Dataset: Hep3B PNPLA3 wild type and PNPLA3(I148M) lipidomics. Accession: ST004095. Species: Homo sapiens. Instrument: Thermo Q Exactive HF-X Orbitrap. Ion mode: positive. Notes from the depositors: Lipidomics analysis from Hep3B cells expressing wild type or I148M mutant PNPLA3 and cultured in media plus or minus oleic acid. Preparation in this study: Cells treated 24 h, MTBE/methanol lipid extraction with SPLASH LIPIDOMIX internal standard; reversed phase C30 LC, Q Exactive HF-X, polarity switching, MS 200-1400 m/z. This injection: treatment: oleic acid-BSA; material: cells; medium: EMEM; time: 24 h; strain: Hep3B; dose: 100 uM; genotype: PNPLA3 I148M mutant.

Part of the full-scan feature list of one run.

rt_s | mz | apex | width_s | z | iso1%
916 | 825.688 | 2.4e6 | 18 | - | -
916 | 836.616 | 2.3e6 | 8 | 1 | 51
916 | 775.660 | 2.0e6 | 19 | 1 | 20
916 | 808.666 | 1.6e6 | 5 | 1 | 57
916 | 311.258 | 1.1e6 | 12 | 1 | 29
916 | 988.729 | 1.0e6 | 7 | 1 | 82
916 | 463.448 | 6.8e5 | 5 | - | -
916 | 646.613 | 6.5e5 | 6 | - | -
917 | 632.598 | 7.4e5 | 5 | 1 | 50
918 | 688.587 | 2.9e6 | 6 | 1 | 52
918 | 777.620 | 1.1e6 | 23 | - | -
918 | 671.561 | 6.6e5 | 6 | - | -
919 | 693.543 | 2.4e6 | 6 | 1 | 43
919 | 709.517 | 1.0e6 | 5 | 1 | 52
919 | 740.619 | 7.9e5 | 6 | 1 | 58
920 | 822.599 | 8.8e5 | 8 | 1 | 62
921 | 1005.857 | 1.1e6 | 23 | - | -
923 | 774.657 | 6.8e6 | 20 | - | -
923 | 745.656 | 4.8e6 | 23 | - | -
923 | 749.606 | 1.3e6 | 6 | 1 | 39
923 | 744.649 | 1.0e6 | 6 | - | -
924 | 802.632 | 8.1e6 | 27 | - | -
924 | 685.517 | 1.7e6 | 10 | 1 | 45
925 | 780.590 | 8.1e6 | 8 | 1 | 56
925 | 669.543 | 4.8e6 | 10 | 1 | 45
925 | 537.535 | 8.8e5 | 34 | - | -
925 | 1151.814 | 8.4e5 | 6 | 1 | 71
925 | 629.550 | 6.8e5 | 8 | 1 | 38
926 | 664.588 | 5.0e6 | 8 | - | -
926 | 803.635 | 4.0e6 | 27 | - | -
926 | 1134.788 | 3.9e6 | 6 | 1 | 67
926 | 946.719 | 3.6e6 | 6 | 1 | 57
926 | 866.663 | 1.8e6 | 33 | 1 | 59
926 | 746.606 | 1.4e6 | 30 | - | -
926 | 369.351 | 1.1e6 | 42 | - | -
926 | 1342.893 | 7.9e5 | 6 | 1 | 58
926 | 796.667 | 7.5e5 | 7 | 1 | 56
926 | 1156.770 | 7.3e5 | 7 | 1 | 76
927 | 642.580 | 8.2e6 | 7 | 1 | 46
927 | 664.636 | 2.8e6 | 6 | - | -
927 | 810.599 | 2.4e6 | 18 | 1 | 54
927 | 1265.846 | 1.7e6 | 6 | 1 | 91
927 | 1325.867 | 1.3e6 | 8 | 1 | 64
928 | 658.554 | 9.3e5 | 7 | 1 | 39
928 | 656.595 | 8.7e5 | 7 | - | -
928 | 759.674 | 7.8e5 | 24 | - | -
929 | 892.652 | 2.2e6 | 6 | 1 | 52
929 | 634.613 | 1.5e6 | 7 | 1 | 54
929 | 806.607 | 1.2e6 | 7 | 1 | 50
930 | 578.587 | 5.7e6 | 6 | 1 | 44
930 | 772.620 | 2.8e6 | 24 | - | -
930 | 600.570 | 1.2e6 | 6 | 1 | 39
930 | 747.609 | 7.3e5 | 31 | - | -
930 | 622.627 | 6.6e5 | 6 | - | -
931 | 729.661 | 2.3e6 | 23 | 1 | 48
931 | 724.605 | 2.1e6 | 25 | 1 | 31
931 | 707.606 | 1.8e6 | 25 | 1 | 50
931 | 647.459 | 1.2e6 | 11 | 1 | 49
932 | 594.582 | 7.3e6 | 6 | 1 | 42
932 | 576.572 | 7.3e6 | 6 | 1 | 44
932 | 616.564 | 5.7e6 | 6 | 1 | 42
932 | 746.660 | 2.4e6 | 22 | - | -
932 | 933.271 | 1.9e6 | 8 | 1 | 91
932 | 638.619 | 1.5e6 | 6 | 1 | 39
932 | 1027.913 | 1.2e6 | 23 | - | -
932 | 632.535 | 9.1e5 | 6 | 1 | 32
932 | 660.505 | 7.9e5 | 6 | - | -
932 | 352.246 | 7.8e5 | 33 | - | -
933 | 271.152 | 9.7e5 | 23 | - | -
933 | 626.572 | 8.0e5 | 7 | 1 | 43
934 | 631.527 | 1.3e6 | 7 | - | -
934 | 760.694 | 6.9e5 | 21 | - | -
936 | 1289.133 | 8.0e5 | 5 | 1 | 72
936 | 1148.803 | 6.2e5 | 7 | 1 | 84
937 | 664.587 | 3.4e6 | 6 | - | -
937 | 874.631 | 2.9e6 | 7 | 1 | 57
937 | 713.664 | 1.2e6 | 12 | 1 | 43
937 | 1054.708 | 1.2e6 | 6 | 1 | 66
937 | 1316.143 | 1.0e6 | 5 | - | -
937 | 1134.787 | 6.8e5 | 5 | - | -
937 | 1110.788 | 6.6e5 | 5 | 1 | 60
937 | 669.629 | 5.1e6 | 12 | 1 | 54
937 | 686.656 | 4.1e6 | 10 | 1 | 54
937 | 684.569 | 4.1e6 | 6 | 1 | 45
937 | 972.734 | 3.2e6 | 6 | 1 | 64
937 | 822.636 | 2.9e6 | 15 | 1 | 69
937 | 821.650 | 1.3e6 | 19 | - | -
937 | 652.623 | 1.0e6 | 7 | 1 | 54
938 | 1314.202 | 6.1e6 | 5 | 1 | 78
938 | 610.592 | 2.0e6 | 5 | 1 | 49
938 | 649.661 | 1.8e6 | 12 | 1 | 43
938 | 771.638 | 1.6e6 | 6 | - | -
938 | 1292.220 | 1.3e6 | 5 | 1 | 118
938 | 262.253 | 7.8e5 | 5 | - | -
939 | 690.604 | 1.2e6 | 5 | - | -
939 | 798.637 | 9.5e5 | 27 | - | -
939 | 1262.169 | 6.6e5 | 6 | 1 | 84
939 | 1478.269 | 6.3e5 | 4 | 1 | 107
939 | 608.598 | 6.2e5 | 5 | - | -
940 | 792.671 | 7.8e6 | 6 | 1 | 59
940 | 832.662 | 7.7e6 | 7 | 1 | 51
940 | 848.653 | 7.5e6 | 18 | 1 | 58
940 | 1481.273 | 1.8e6 | 4 | 1 | 107
940 | 426.319 | 9.9e5 | 15 | - | -
940 | 796.677 | 9.3e5 | 5 | - | -
941 | 594.582 | 6.0e6 | 6 | - | -
941 | 806.937 | 2.8e6 | 11 | 1 | 63
941 | 577.575 | 2.3e6 | 6 | 1 | 23
941 | 814.618 | 1.7e6 | 5 | - | -
941 | 1645.339 | 1.0e6 | 4 | 1 | 67
941 | 617.567 | 9.3e5 | 5 | - | -
941 | 729.689 | 7.8e5 | 12 | - | -
942 | 214.459 | 9.9e5 | 32 | - | -
942 | 203.423 | 7.7e5 | 14 | - | -
942 | 671.635 | 7.2e5 | 11 | - | -
943 | 820.516 | 2.9e6 | 11 | - | -
943 | 1626.364 | 2.7e6 | 8 | 1 | 119
943 | 821.532 | 1.5e6 | 11 | - | -
943 | 819.693 | 1.3e6 | 14 | 1 | 60
943 | 833.159 | 1.3e6 | 10 | 1 | 32
943 | 897.635 | 1.1e6 | 13 | 1 | 57
943 | 853.644 | 9.9e5 | 11 | - | -
943 | 813.261 | 8.8e5 | 16 | 1 | 60
944 | 1648.344 | 1.1e6 | 8 | 1 | 158
944 | 971.641 | 8.4e5 | 14 | 1 | 51
944 | 814.570 | 7.3e5 | 16 | - | -
944 | 748.621 | 6.4e6 | 21 | 1 | 50
944 | 813.755 | 5.8e6 | 6 | 1 | 62
944 | 813.774 | 5.5e6 | 13 | 1 | 57
944 | 903.654 | 1.6e6 | 13 | 1 | 60
944 | 857.720 | 1.4e6 | 11 | - | -
944 | 916.677 | 1.0e6 | 14 | 1 | 74
944 | 1242.006 | 9.9e5 | 8 | 2 | 125
944 | 825.174 | 9.1e5 | 11 | - | -
944 | 446.832 | 8.5e5 | 11 | - | -
944 | 1231.012 | 6.2e5 | 6 | 2 | 181
945 | 813.593 | 3.7e6 | 12 | 1 | 48
945 | 836.170 | 1.2e6 | 10 | - | -
945 | 813.491 | 6.9e5 | 9 | 1 | 56
946 | 796.584 | 1.4e6 | 10 | 1 | 46
946 | 600.468 | 1.2e6 | 312 | - | -
946 | 795.674 | 1.2e6 | 18 | - | -
946 | 1587.280 | 1.2e6 | 6 | 1 | 91
946 | 203.417 | 1.1e6 | 17 | - | -
946 | 813.852 | 7.8e5 | 12 | 1 | 55
947 | 659.597 | 1.9e6 | 7 | 1 | 43
947 | 633.580 | 1.9e6 | 9 | 1 | 38
947 | 822.597 | 1.7e6 | 8 | 1 | 55
947 | 1613.291 | 1.5e6 | 7 | 1 | 108
947 | 940.854 | 1.2e6 | 8 | - | -
947 | 939.846 | 1.2e6 | 10 | - | -
947 | 813.542 | 1.0e6 | 18 | 1 | 56
947 | 814.127 | 7.3e5 | 12 | - | -
948 | 1444.206 | 9.1e5 | 11 | - | -
949 | 646.613 | 5.7e6 | 6 | 1 | 50
949 | 629.606 | 2.2e6 | 6 | - | -
949 | 1470.217 | 6.1e5 | 8 | 1 | 130
950 | 1122.788 | 7.1e6 | 6 | 1 | 63
950 | 774.638 | 3.5e6 | 26 | 1 | 43
950 | 848.615 | 3.2e6 | 5 | 1 | 55
950 | 668.593 | 2.9e6 | 6 | - | -
950 | 652.588 | 2.7e6 | 6 | 1 | 41
950 | 658.551 | 2.0e6 | 6 | 1 | 32
950 | 814.621 | 1.7e6 | 8 | - | -
950 | 748.584 | 1.4e6 | 8 | 1 | 47
950 | 782.567 | 1.3e6 | 50 | 1 | 49
950 | 1139.813 | 1.3e6 | 7 | 1 | 85
950 | 1144.771 | 1.2e6 | 5 | 1 | 53
950 | 1355.878 | 1.1e6 | 5 | 1 | 59
950 | 1455.257 | 9.7e5 | 5 | 1 | 118
951 | 664.588 | 4.0e6 | 6 | - | -
951 | 664.635 | 2.4e6 | 5 | - | -
951 | 657.543 | 1.6e6 | 5 | - | -
951 | 685.516 | 1.0e6 | 4 | 1 | 50
951 | 1262.170 | 9.6e5 | 4 | - | -
951 | 584.576 | 9.0e5 | 5 | 1 | 45
951 | 1277.134 | 8.4e5 | 4 | 1 | 122
951 | 647.561 | 8.3e5 | 5 | 1 | 50
952 | 806.649 | 4.7e6 | 6 | 1 | 41
952 | 766.656 | 4.7e6 | 7 | 1 | 54
952 | 690.603 | 3.7e6 | 6 | 1 | 59
952 | 669.543 | 2.7e6 | 4 | 1 | 43
952 | 695.559 | 1.6e6 | 6 | 1 | 54
952 | 872.641 | 1.4e6 | 10 | - | -
952 | 711.532 | 8.2e5 | 6 | - | -
952 | 1251.117 | 8.1e5 | 4 | 1 | 68
952 | 673.577 | 7.7e5 | 5 | - | -
952 | 626.572 | 1.8e6 | 10 | 1 | 47
952 | 631.527 | 1.8e6 | 7 | 1 | 40
952 | 1154.815 | 6.2e5 | 6 | - | -
953 | 1178.813 | 8.2e5 | 6 | 1 | 63
953 | 1445.208 | 6.8e5 | 11 | - | -
953 | 327.289 | 6.2e5 | 6 | - | -
954 | 570.458 | 2.0e6 | 313 | - | -
954 | 737.548 | 2.0e6 | 5 | 1 | 49
954 | 699.604 | 1.8e6 | 145 | - | -
954 | 339.289 | 1.2e6 | 10 | - | -
954 | 628.499 | 1.1e6 | 296 | - | -
954 | 873.644 | 8.0e5 | 14 | - | -
955 | 721.574 | 4.0e6 | 5 | 1 | 45
957 | 824.652 | 5.0e6 | 18 | 1 | 49
958 | 838.630 | 3.2e6 | 21 | 1 | 51
958 | 876.646 | 1.1e6 | 7 | 1 | 84
958 | 785.655 | 6.3e5 | 17 | - | -
959 | 527.435 | 6.5e5 | 187 | - | -
960 | 839.700 | 5.8e6 | 17 | 1 | 67
960 | 794.171 | 6.8e5 | 13 | - | -
960 | 781.247 | 6.5e5 | 9 | - | -
961 | 864.646 | 2.7e6 | 15 | 1 | 54
961 | 861.683 | 6.3e5 | 14 | - | -
961 | 850.669 | 4.7e6 | 18 | 1 | 47
961 | 666.638 | 9.5e5 | 4 | 1 | 54
961 | 812.615 | 7.7e5 | 22 | - | -
961 | 659.513 | 6.9e5 | 161 | - | -
962 | 246.101 | 1.2e6 | 266 | - | -
962 | 787.754 | 1.0e6 | 20 | 1 | 52
962 | 787.738 | 8.5e5 | 17 | 1 | 49
963 | 615.580 | 8.8e5 | 11 | - | -
964 | 792.637 | 7.8e5 | 18 | - | -
965 | 593.598 | 4.6e6 | 11 | 1 | 39
966 | 1339.883 | 5.3e6 | 6 | 1 | 83
966 | 1356.910 | 3.4e6 | 6 | 1 | 78
966 | 678.651 | 2.9e6 | 5 | 1 | 46
966 | 1361.865 | 2.2e6 | 6 | 1 | 70
966 | 868.679 | 1.7e6 | 34 | 1 | 60
966 | 960.735 | 1.3e6 | 5 | 1 | 58
966 | 846.627 | 1.3e6 | 15 | 1 | 55
967 | 790.631 | 7.1e6 | 19 | 1 | 47
967 | 672.569 | 1.2e6 | 6 | 1 | 45
967 | 794.606 | 6.5e5 | 6 | 1 | 51
968 | 810.684 | 3.9e6 | 5 | 1 | 56
968 | 832.664 | 2.4e6 | 6 | 1 | 49
968 | 892.679 | 2.1e6 | 18 | 1 | 59
968 | 646.612 | 8.4e5 | 5 | - | -
968 | 716.621 | 7.0e5 | 7 | - | -
969 | 1152.799 | 5.1e6 | 5 | 1 | 64
969 | 664.622 | 7.1e5 | 5 | 1 | 38
969 | 598.593 | 7.6e5 | 9 | 1 | 50
970 | 690.604 | 1.2e6 | 6 | 1 | 51
970 | 695.558 | 9.2e5 | 5 | 1 | 54
970 | 794.641 | 7.1e5 | 29 | - | -
971 | 1162.819 | 1.8e6 | 6 | 1 | 73
971 | 742.634 | 1.6e6 | 5 | 1 | 56
971 | 747.593 | 9.4e5 | 4 | - | -
971 | 725.608 | 6.9e5 | 25 | 1 | 35
972 | 664.588 | 9.4e5 | 5 | - | -
972 | 811.665 | 6.4e5 | 33 | - | -
973 | 669.543 | 1.1e6 | 5 | 1 | 48
974 | 1006.860 | 7.4e5 | 31 | - | -
974 | 707.491 | 6.5e5 | 29 | - | -
975 | 813.611 | 8.2e5 | 17 | - | -
977 | 792.672 | 5.7e6 | 13 | 1 | 68
977 | 797.626 | 3.8e6 | 11 | 1 | 55
977 | 837.680 | 2.0e6 | 12 | 1 | 38
977 | 766.656 | 3.2e6 | 11 | 1 | 60
977 | 630.580 | 2.7e6 | 8 | 1 | 42
977 | 590.587 | 2.6e6 | 11 | - | -
977 | 608.598 | 2.6e6 | 12 | - | -
977 | 771.611 | 2.2e6 | 10 | 1 | 56
977 | 819.686 | 1.7e6 | 11 | 1 | 56
977 | 493.389 | 1.0e6 | 11 | 1 | 29
977 | 660.630 | 9.8e5 | 5 | 1 | 43
977 | 813.596 | 8.9e5 | 11 | - | -
977 | 682.612 | 8.8e5 | 5 | - | -
977 | 1028.918 | 8.8e5 | 30 | - | -
977 | 652.635 | 6.2e5 | 7 | - | -
977 | 857.684 | 6.1e5 | 13 | 1 | 78
978 | 980.279 | 6.8e6 | 6 | 1 | 97
978 | 508.546 | 1.9e6 | 6 | 1 | 38
978 | 1007.289 | 8.2e5 | 6 | 1 | 92
978 | 818.708 | 6.7e5 | 13 | - | -
981 | 572.576 | 7.3e5 | 6 | 1 | 44
981 | 760.692 | 7.0e5 | 21 | - | -
982 | 591.590 | 1.3e6 | 10 | - | -
982 | 716.619 | 1.2e6 | 10 | - | -
982 | 721.575 | 8.5e5 | 4 | 1 | 27
983 | 939.849 | 3.6e6 | 7 | 1 | 63
983 | 817.705 | 2.9e6 | 18 | - | -
983 | 990.745 | 2.1e6 | 8 | 1 | 51
983 | 609.602 | 1.4e6 | 12 | - | -
983 | 813.775 | 6.3e5 | 23 | 1 | 63
984 | 661.517 | 5.6e6 | 6 | 1 | 46
984 | 647.550 | 1.6e6 | 6 | - | -
984 | 1177.831 | 8.0e5 | 6 | 1 | 98
984 | 956.875 | 7.7e5 | 7 | 1 | 84
985 | 313.274 | 7.1e6 | 5 | 1 | 21
985 | 632.633 | 3.1e6 | 5 | 1 | 40
985 | 1118.792 | 2.4e6 | 5 | 1 | 70
985 | 852.645 | 1.7e6 | 7 | 1 | 50
985 | 815.636 | 1.1e6 | 22 | - | -
985 | 623.561 | 1.1e6 | 5 | - | -
985 | 919.879 | 7.8e5 | 7 | 1 | 54
985 | 1310.086 | 7.6e5 | 5 | 1 | 111
986 | 1158.785 | 4.6e6 | 5 | 1 | 67
986 | 1289.158 | 3.9e6 | 5 | 1 | 75
986 | 684.612 | 1.3e6 | 81 | - | -
987 | 1315.173 | 6.8e6 | 4 | 1 | 94
987 | 832.622 | 2.2e6 | 6 | 1 | 46
987 | 693.614 | 2.2e6 | 5 | 1 | 23
987 | 1336.101 | 1.4e6 | 5 | 1 | 82
987 | 739.545 | 6.3e5 | 5 | - | -
988 | 649.577 | 4.3e6 | 5 | 1 | 47
988 | 722.630 | 1.0e6 | 5 | 1 | 48
988 | 648.629 | 3.7e6 | 5 | 1 | 47
988 | 630.618 | 3.5e6 | 5 | 1 | 46
988 | 274.274 | 3.0e6 | 248 | - | -
988 | 985.882 | 2.2e6 | 158 | - | -
988 | 841.715 | 1.2e6 | 13 | 1 | 76
988 | 1305.164 | 6.5e5 | 4 | 1 | 95
989 | 798.682 | 6.9e6 | 5 | 1 | 52
989 | 780.671 | 2.1e6 | 6 | 1 | 55
989 | 820.662 | 1.1e6 | 6 | 1 | 57
990 | 614.572 | 5.5e6 | 5 | 1 | 46
990 | 619.527 | 4.7e6 | 5 | 1 | 39
990 | 790.687 | 3.2e6 | 17 | 1 | 31
990 | 656.596 | 2.9e6 | 5 | - | -
990 | 579.535 | 2.5e6 | 6 | 1 | 50
990 | 635.501 | 1.6e6 | 5 | 1 | 34
990 | 830.708 | 1.4e6 | 6 | 1 | 56
990 | 1237.125 | 1.1e6 | 4 | 1 | 79
990 | 678.651 | 1.1e6 | 5 | - | -
990 | 1216.066 | 1.0e6 | 4 | 1 | 81
990 | 965.864 | 7.3e5 | 9 | 1 | 64
991 | 1268.097 | 7.2e6 | 6 | 1 | 88
991 | 1242.082 | 4.2e6 | 4 | 1 | 82
991 | 1263.142 | 2.0e6 | 7 | 1 | 99
991 | 1279.149 | 9.2e5 | 4 | 1 | 84
992 | 661.517 | 6.2e6 | 6 | 1 | 40
992 | 1284.071 | 7.0e5 | 5 | 1 | 79
994 | 732.590 | 1.2e6 | 8 | 1 | 47
996 | 697.574 | 1.5e6 | 5 | 1 | 53
996 | 826.631 | 1.3e6 | 7 | 1 | 51
997 | 692.619 | 2.2e6 | 6 | 1 | 46
998 | 580.603 | 3.3e6 | 6 | 1 | 42
998 | 758.606 | 2.5e6 | 9 | 1 | 43
999 | 482.405 | 1.6e6 | 340 | - | -
999 | 850.630 | 7.4e5 | 5 | 1 | 47
999 | 684.651 | 7.4e5 | 5 | - | -
999 | 600.608 | 6.4e5 | 4 | - | -
1000 | 974.750 | 7.3e6 | 5 | 1 | 63
1000 | 1296.251 | 6.2e6 | 4 | 1 | 96
1000 | 612.608 | 5.2e6 | 5 | 1 | 52
1000 | 686.585 | 5.1e6 | 7 | 1 | 48
1000 | 264.268 | 1.9e6 | 5 | 1 | 21
1000 | 676.671 | 1.7e6 | 7 | 1 | 43
1000 | 706.682 | 1.4e6 | 6 | - | -
1000 | 1280.258 | 1.1e6 | 4 | 1 | 93
1000 | 282.279 | 9.3e5 | 24 | 1 | 23
1000 | 654.640 | 9.1e5 | 6 | 1 | 37
1000 | 1341.293 | 7.8e5 | 4 | - | -
1001 | 1302.244 | 1.6e6 | 5 | 1 | 85
1001 | 654.612 | 1.5e6 | 7 | 1 | 53
1001 | 707.704 | 7.9e5 | 6 | 1 | 62
1001 | 996.733 | 7.4e5 | 6 | 1 | 48
1002 | 826.668 | 7.1e5 | 48 | - | -
1003 | 856.678 | 6.6e5 | 18 | 1 | 68
1004 | 803.691 | 5.9e6 | 19 | - | -
1004 | 1011.917 | 2.6e6 | 6 | 1 | 69
1004 | 808.621 | 2.4e6 | 6 | 1 | 51
1004 | 989.863 | 1.8e6 | 6 | 1 | 68
1004 | 838.631 | 1.6e6 | 6 | 1 | 62
1004 | 985.908 | 1.4e6 | 4 | - | -
1004 | 810.682 | 7.1e5 | 5 | - | -
1005 | 947.912 | 3.5e6 | 6 | 1 | 67
1007 | 823.667 | 1.9e6 | 16 | 1 | 51
1007 | 804.694 | 1.2e6 | 17 | - | -
1007 | 760.621 | 6.9e5 | 7 | 1 | 49
1008 | 838.712 | 1.1e6 | 7 | 1 | 54
1009 | 628.600 | 2.6e6 | 6 | 1 | 42
1009 | 650.657 | 1.7e6 | 6 | 1 | 45
1010 | 666.653 | 5.6e6 | 6 | 1 | 40
1010 | 634.613 | 8.1e5 | 5 | 1 | 46
1011 | 660.569 | 1.8e6 | 6 | 1 | 57
1011 | 674.646 | 1.6e6 | 6 | 1 | 51
1011 | 1266.202 | 1.4e6 | 5 | 1 | 90
1011 | 586.593 | 1.1e6 | 6 | 1 | 53
1012 | 802.635 | 1.6e6 | 7 | 1 | 61
1012 | 696.626 | 1.3e6 | 8 | 1 | 43
1012 | 656.635 | 1.2e6 | 6 | 1 | 43
1012 | 697.662 | 6.8e5 | 7 | 1 | 58
1016 | 1054.298 | 3.2e6 | 5 | 1 | 100
1016 | 850.629 | 1.1e6 | 6 | 1 | 47
1016 | 744.649 | 6.7e5 | 7 | - | -
1017 | 724.605 | 2.2e6 | 158 | - | -
1017 | 1102.805 | 1.2e6 | 10 | 1 | 71
1017 | 730.661 | 1.1e6 | 109 | - | -
1017 | 636.629 | 1.1e6 | 6 | - | -
1017 | 820.704 | 7.3e5 | 8 | 1 | 77
1018 | 800.651 | 1.0e6 | 27 | - | -
1020 | 708.611 | 1.7e6 | 11 | 1 | 36
1020 | 751.564 | 6.8e5 | 8 | 1 | 58
1021 | 876.647 | 1.8e6 | 6 | 1 | 76
1022 | 834.679 | 6.0e6 | 6 | 1 | 53
1022 | 794.687 | 5.8e6 | 6 | 1 | 59
1024 | 612.608 | 1.4e6 | 5 | 1 | 50
1024 | 654.639 | 9.2e5 | 6 | 1 | 51
1024 | 776.616 | 6.3e5 | 8 | 1 | 47
1025 | 692.667 | 6.6e6 | 6 | 1 | 50
1025 | 686.586 | 2.8e6 | 6 | 1 | 49
1025 | 1318.233 | 2.0e6 | 5 | 1 | 98
